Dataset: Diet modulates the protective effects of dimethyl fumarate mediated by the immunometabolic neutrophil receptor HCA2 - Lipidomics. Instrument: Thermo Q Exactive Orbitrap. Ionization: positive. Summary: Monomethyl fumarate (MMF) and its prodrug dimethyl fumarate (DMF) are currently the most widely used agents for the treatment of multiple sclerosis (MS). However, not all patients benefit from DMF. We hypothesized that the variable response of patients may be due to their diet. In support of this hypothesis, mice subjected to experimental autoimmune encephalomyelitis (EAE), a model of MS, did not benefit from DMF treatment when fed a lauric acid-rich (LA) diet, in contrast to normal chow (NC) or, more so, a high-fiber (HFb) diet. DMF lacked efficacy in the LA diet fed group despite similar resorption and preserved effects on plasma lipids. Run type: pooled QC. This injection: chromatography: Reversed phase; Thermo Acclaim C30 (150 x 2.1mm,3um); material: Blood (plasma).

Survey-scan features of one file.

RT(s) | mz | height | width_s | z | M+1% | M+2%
1021 | 916.6761 | 1.6e5 | 15 | 1 | 60 | -
1023 | 894.6960 | 1.8e6 | 16 | 1 | 62 | 24
1024 | 789.6015 | 2.0e6 | 9 | 1 | 54 | 16
1024 | 784.6473 | 1.5e6 | 9 | 1 | 56 | -
1024 | 765.6026 | 7.4e5 | 11 | 1 | 49 | 21
1024 | 760.6470 | 5.7e5 | 9 | 1 | 51 | 15
1024 | 1000.7765 | 5.7e5 | 9 | 1 | 71 | 24
1026 | 805.5779 | 3.1e5 | 9 | - | - | -
1027 | 701.5724 | 1.9e5 | 11 | 1 | 42 | -
1029 | 646.6130 | 1.7e6 | 9 | 1 | 43 | -
1029 | 624.6309 | 1.0e6 | 9 | 1 | 45 | 10
1029 | 891.7063 | 5.5e5 | 27 | 1 | 58 | -
1029 | 606.6202 | 2.6e5 | 11 | 1 | 42 | -
1030 | 684.6291 | 3.7e5 | 9 | 1 | 47 | 12
1030 | 1054.3013 | 3.6e5 | 9 | 1 | 97 | 99
1035 | 915.7079 | 1.3e6 | 14 | 1 | 64 | -
1035 | 769.6128 | 9.3e5 | 9 | 1 | 55 | 17
1035 | 747.6311 | 8.4e5 | 10 | 1 | 55 | 16
1035 | 910.7528 | 7.5e5 | 12 | 1 | 67 | -
1035 | 785.5888 | 2.7e5 | 12 | - | - | -
1035 | 761.6282 | 1.8e5 | 10 | 1 | 48 | -
1035 | 477.3374 | 1.6e5 | 10 | 1 | 37 | -
1037 | 870.6970 | 2.5e6 | 18 | 1 | 54 | 17
1037 | 976.7765 | 2.1e5 | 12 | 1 | 67 | -
1038 | 733.6147 | 3.7e5 | 10 | - | - | -
1038 | 650.6461 | 3.6e5 | 10 | 1 | 45 | 18
1038 | 773.6036 | 2.6e5 | 9 | 1 | 44 | -
1038 | 892.6779 | 2.5e5 | 16 | 1 | 55 | -
1038 | 751.6251 | 2.3e5 | 10 | 1 | 56 | -
1038 | 986.7591 | 1.7e5 | 12 | 1 | 70 | -
1041 | 690.6383 | 3.1e6 | 10 | 1 | 45 | 12
1041 | 668.6563 | 2.4e6 | 10 | 1 | 46 | 12
1041 | 836.6975 | 1.6e5 | 9 | - | - | -
1042 | 658.6120 | 8.5e6 | 9 | 1 | 45 | 12
1042 | 618.6193 | 3.7e6 | 10 | 1 | 45 | 11
1042 | 636.6301 | 1.7e6 | 9 | 1 | 43 | 11
1042 | 600.6087 | 3.8e5 | 9 | 1 | 43 | -
1042 | 1294.2358 | 3.3e5 | 7 | 1 | 82 | -
1042 | 674.5857 | 2.0e5 | 9 | 1 | 53 | -
1042 | 1326.2629 | 2.0e5 | 7 | 1 | 106 | -
1044 | 705.5806 | 2.0e5 | 13 | 1 | 48 | -
1044 | 939.7597 | 1.6e5 | 10 | 1 | 59 | -
1048 | 765.6006 | 2.6e6 | 12 | 1 | 52 | 15
1048 | 781.5766 | 3.3e5 | 8 | - | - | -
1048 | 919.6867 | 1.7e5 | 9 | - | - | -
1052 | 760.6442 | 2.0e6 | 13 | 1 | 56 | 17
1052 | 851.6982 | 6.4e5 | 17 | 1 | 49 | -
1052 | 848.6931 | 5.4e5 | 10 | 1 | 56 | -
1053 | 829.7151 | 3.7e6 | 17 | 1 | 48 | 13
1053 | 1176.8514 | 3.6e5 | 11 | - | - | -
1053 | 647.5573 | 3.2e5 | 13 | - | - | -
1053 | 808.6999 | 2.9e5 | 17 | - | - | -
1055 | 893.5271 | 1.2e6 | 11 | 1 | 42 | -
1055 | 1357.3206 | 1.1e6 | 9 | - | - | -
1055 | 774.5414 | 7.5e5 | 11 | 1 | 64 | -
1055 | 339.0319 | 5.8e5 | 9 | - | - | -
1055 | 886.7465 | 5.6e5 | 11 | 1 | 54 | -
1055 | 771.5689 | 5.5e5 | 11 | - | - | -
1055 | 896.7065 | 2.4e5 | 18 | - | - | -
1055 | 338.3404 | 1.8e5 | 19 | - | - | -
1057 | 1372.1187 | 4.2e6 | 9 | 1 | 85 | 40
1057 | 757.5538 | 3.9e6 | 11 | 1 | 49 | -
1057 | 879.7413 | 3.1e6 | 12 | 1 | 73 | 20
1057 | 919.7328 | 3.1e6 | 15 | 1 | 59 | -
1057 | 893.7182 | 2.6e6 | 15 | 1 | 57 | -
1057 | 853.7262 | 2.5e6 | 12 | 1 | 49 | 19
1057 | 726.6329 | 2.2e6 | 9 | 1 | 41 | -
1057 | 914.7780 | 1.9e6 | 13 | 1 | 56 | -
1057 | 725.6380 | 1.9e6 | 9 | - | - | -
1057 | 634.6470 | 1.4e6 | 10 | 1 | 35 | -
1057 | 888.7630 | 1.4e6 | 13 | 1 | 73 | -
1057 | 961.5178 | 1.1e6 | 11 | 1 | 42 | -
1057 | 747.5234 | 1.0e6 | 11 | 1 | 42 | 47
1057 | 912.7636 | 9.8e5 | 21 | - | - | -
1057 | 825.5411 | 9.3e5 | 11 | 1 | 46 | -
1057 | 1314.1340 | 8.0e5 | 9 | 1 | 88 | 50
1057 | 1424.1313 | 8.0e5 | 8 | 1 | 70 | -
1057 | 962.7512 | 7.3e5 | 9 | 1 | 74 | -
1057 | 1272.1234 | 7.0e5 | 15 | 1 | 91 | 46
1057 | 698.6263 | 6.0e5 | 9 | 1 | 42 | -
1057 | 740.6728 | 6.0e5 | 11 | 1 | 56 | -
1057 | 975.5328 | 5.7e5 | 11 | - | - | -
1057 | 1029.5028 | 5.4e5 | 11 | 1 | 48 | -
1057 | 1097.4896 | 5.0e5 | 11 | - | - | -
1057 | 988.7702 | 4.3e5 | 12 | - | - | -
1057 | 1165.4757 | 4.2e5 | 13 | - | - | -
1057 | 339.2826 | 4.2e5 | 9 | - | - | -
1057 | 907.5434 | 4.0e5 | 11 | - | - | -
1057 | 597.4867 | 3.7e5 | 13 | - | - | -
1057 | 883.4981 | 3.2e5 | 11 | 1 | 75 | -
1057 | 575.5018 | 3.2e5 | 9 | - | - | -
1057 | 910.5211 | 2.8e5 | 13 | - | - | -
1057 | 934.8040 | 2.4e5 | 19 | - | - | -
1057 | 930.7782 | 2.0e5 | 15 | - | - | -
1057 | 577.5722 | 1.7e5 | 16 | - | - | -
1059 | 995.3285 | 4.3e6 | 10 | 1 | 83 | 49
1059 | 994.3277 | 4.1e6 | 10 | - | - | -
1059 | 1377.2049 | 3.0e6 | 10 | 1 | 95 | 44
1059 | 856.7130 | 7.4e5 | 20 | 1 | 75 | -
1059 | 783.5713 | 6.7e5 | 13 | - | - | -
1059 | 1298.1405 | 5.4e5 | 15 | 1 | 91 | 70
1059 | 690.5204 | 4.4e5 | 11 | - | - | -
1059 | 858.6913 | 3.9e5 | 13 | - | - | -
1059 | 789.6186 | 3.1e5 | 21 | - | - | -
1059 | 951.4861 | 2.8e5 | 13 | - | - | -
1059 | 832.6750 | 1.8e5 | 19 | - | - | -
1059 | 879.7001 | 1.5e5 | 19 | - | - | -
1060 | 521.4550 | 8.2e6 | 10 | 1 | 30 | -
1060 | 411.3455 | 3.0e6 | 8 | 1 | 24 | -
1060 | 731.5561 | 2.4e6 | 11 | 1 | 45 | 16
1060 | 628.3724 | 2.2e6 | 12 | 1 | 38 | 9
1060 | 1398.1340 | 7.1e5 | 8 | 1 | 94 | -
1060 | 788.6516 | 4.0e5 | 13 | 1 | 38 | -
1060 | 907.7212 | 3.6e5 | 7 | - | - | -
1060 | 912.6740 | 2.9e5 | 9 | - | - | -
1063 | 1339.2036 | 6.5e5 | 8 | - | - | -
1063 | 908.7883 | 2.7e5 | 8 | 1 | 79 | -
1063 | 904.7136 | 2.3e5 | 8 | - | - | -
1065 | 608.6323 | 5.9e5 | 9 | 1 | 47 | -
1065 | 1327.2060 | 4.6e5 | 6 | 1 | 86 | -
1065 | 817.6283 | 2.1e5 | 11 | - | - | -
1066 | 1408.1773 | 3.5e6 | 15 | 1 | 85 | 46
1066 | 660.6253 | 1.3e6 | 9 | 1 | 40 | -
1066 | 1434.1942 | 1.2e6 | 9 | 1 | 96 | 48
1066 | 638.6433 | 1.2e6 | 9 | 1 | 60 | -
1066 | 605.5471 | 8.3e5 | 13 | 1 | 37 | -
1066 | 631.5625 | 6.1e5 | 11 | 1 | 35 | -
1066 | 1128.3128 | 5.5e5 | 7 | 1 | 111 | 108
1066 | 549.4868 | 5.4e5 | 13 | 1 | 38 | -
1066 | 620.6325 | 2.9e5 | 9 | 1 | 53 | -
1066 | 812.6749 | 2.5e5 | 11 | - | - | -
1066 | 630.6149 | 2.1e5 | 9 | - | - | -
1068 | 523.4716 | 7.3e5 | 8 | 1 | 31 | -
1068 | 778.6650 | 3.8e5 | 10 | 1 | 45 | 27
1068 | 719.6179 | 2.4e5 | 9 | 1 | 60 | -
1068 | 1380.2379 | 2.3e5 | 7 | - | - | -
1068 | 1324.1554 | 1.9e5 | 8 | 1 | 99 | -
1068 | 765.6777 | 1.6e5 | 7 | - | - | -
1068 | 1013.5516 | 1.5e5 | 9 | 1 | 52 | -
1070 | 757.5734 | 3.1e6 | 10 | 1 | 62 | 25
1070 | 1460.2101 | 2.4e6 | 8 | 1 | 102 | 50
1070 | 547.4715 | 5.5e5 | 11 | 1 | 33 | -
1070 | 809.5868 | 3.8e5 | 10 | - | - | -
1070 | 777.6720 | 2.3e5 | 10 | - | - | -
1070 | 804.6827 | 2.3e5 | 26 | 1 | 54 | 40
1072 | 791.6149 | 9.7e5 | 11 | 1 | 54 | -
1072 | 786.6593 | 9.2e5 | 11 | 1 | 54 | -
1072 | 885.7142 | 2.5e5 | 12 | 1 | 36 | -
1072 | 852.6806 | 1.8e5 | 22 | - | - | -
1073 | 830.6974 | 1.2e6 | 24 | 1 | 51 | -
1073 | 704.6519 | 2.5e5 | 12 | 1 | 48 | -
1075 | 1391.2384 | 1.5e6 | 9 | 1 | 110 | 52
1075 | 1339.2059 | 5.1e5 | 9 | 1 | 81 | -
1075 | 1366.2270 | 3.0e5 | 9 | 1 | 44 | -
1075 | 683.5946 | 2.3e5 | 11 | - | - | -
1075 | 682.6703 | 2.3e5 | 11 | 1 | 49 | -
1075 | 969.6948 | 1.9e5 | 14 | 1 | 74 | -
1075 | 964.7396 | 1.7e5 | 12 | 1 | 80 | -
1077 | 650.6446 | 6.0e6 | 8 | 1 | 48 | 11
1077 | 1322.2645 | 1.7e6 | 8 | 1 | 91 | 43
1077 | 614.6234 | 1.4e6 | 8 | 1 | 40 | 11
1077 | 688.6003 | 4.1e5 | 10 | - | - | -
1077 | 1019.7098 | 2.1e5 | 8 | 1 | 60 | -
1077 | 740.6136 | 2.0e5 | 10 | - | - | -
1078 | 735.5687 | 2.8e5 | 22 | - | - | -
1078 | 1417.2554 | 2.1e5 | 8 | 1 | 87 | -
1078 | 832.7055 | 2.1e5 | 27 | - | - | -
1078 | 602.6230 | 1.7e5 | 10 | 1 | 54 | -
1080 | 762.6610 | 1.6e6 | 28 | 1 | 53 | 16
1080 | 921.7508 | 1.1e6 | 51 | 1 | 60 | -
1080 | 880.7154 | 5.5e5 | 21 | 1 | 55 | 46
1080 | 601.5190 | 2.8e5 | 15 | - | - | -
1080 | 575.5035 | 2.5e5 | 22 | 1 | 42 | -
1080 | 783.5892 | 1.6e5 | 24 | - | - | -
1081 | 767.6163 | 1.8e6 | 28 | 1 | 52 | 15
1081 | 917.7206 | 1.4e6 | 22 | 1 | 63 | -
1081 | 895.7362 | 1.2e6 | 39 | 1 | 60 | -
1081 | 870.7268 | 2.5e5 | 36 | - | - | -
1081 | 1443.2704 | 2.0e5 | 8 | 1 | 102 | 48
1081 | 887.6752 | 1.7e5 | 12 | 1 | 33 | -
1083 | 793.6322 | 4.3e6 | 10 | 1 | 53 | 15
1083 | 788.6772 | 4.1e6 | 10 | 1 | 55 | 15
1083 | 891.7048 | 1.0e6 | 13 | 1 | 56 | -
1083 | 913.7699 | 5.4e5 | 22 | - | - | -
1083 | 599.5039 | 5.3e5 | 12 | 1 | 40 | -
1083 | 657.5799 | 4.5e5 | 12 | 1 | 47 | 12
1083 | 491.4099 | 2.8e5 | 12 | - | - | -
1083 | 737.5764 | 2.4e5 | 10 | 1 | 49 | -
1083 | 888.7101 | 2.1e5 | 17 | 1 | 52 | -
1083 | 771.6509 | 2.1e5 | 8 | 1 | 47 | -
1083 | 893.6641 | 1.8e5 | 17 | 1 | 62 | -
1083 | 862.7100 | 1.7e5 | 10 | 1 | 58 | -
1085 | 721.5786 | 7.9e5 | 10 | 1 | 44 | 12
1085 | 699.5965 | 7.9e5 | 10 | 1 | 47 | 11
1085 | 886.7507 | 6.1e5 | 12 | 1 | 55 | -
1085 | 809.6086 | 4.1e5 | 10 | - | - | -
1085 | 843.7338 | 3.7e5 | 16 | 1 | 53 | 17
1085 | 837.6553 | 3.3e5 | 11 | 1 | 45 | -
1087 | 711.5694 | 1.1e6 | 18 | 1 | 50 | 12
1087 | 846.6954 | 6.8e5 | 19 | 1 | 55 | 17
